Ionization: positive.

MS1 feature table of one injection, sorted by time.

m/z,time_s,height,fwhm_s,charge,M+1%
684.619,1047,1.1e2,5,-,-
634.884,1047,8.6e1,5,-,-
720.727,1047,8.2e1,5,-,-
583.592,1047,8.0e1,3,-,-
468.468,1047,3.2e1,2,-,-
362.934,1048,1.1e2,5,-,-
603.569,1048,1.0e2,7,-,-
589.545,1048,9.5e1,17,-,-
629.575,1048,8.6e1,4,-,-
572.510,1048,7.2e1,6,-,-
764.516,1048,2.9e1,6,-,-
147.934,1048,2.5e1,4,-,-
755.603,1048,2.3e1,4,-,-
677.668,1048,9.2e1,9,-,-
146.986,1048,5.0e1,13,-,-
505.437,1048,4.5e1,9,-,-
686.442,1048,4.3e1,7,-,-
464.426,1048,3.1e1,8,-,-
738.744,1048,3.0e1,6,-,-
493.453,1049,3.7e1,6,-,-
490.427,1049,3.6e1,4,-,-
136.029,1049,2.8e1,7,-,-
526.537,1049,1.1e2,3,-,-
548.512,1049,1.1e2,3,-,-
597.605,1049,8.6e1,6,-,-
561.510,1049,8.1e1,3,-,-
611.622,1049,7.1e1,6,-,-
484.488,1049,5.1e1,4,-,-
519.464,1049,4.6e1,5,-,-
581.580,1050,1.1e2,4,-,-
659.609,1050,1.1e2,5,-,-
614.573,1050,1.0e2,4,-,-
698.667,1050,8.1e1,6,-,-
516.463,1050,3.2e1,4,-,-
574.527,1050,1.1e2,8,-,-
722.694,1050,6.5e1,6,-,-
547.503,1050,5.9e1,7,-,-
511.516,1050,5.9e1,5,-,-
542.563,1050,5.5e1,5,-,-
484.480,1050,5.4e1,6,-,-
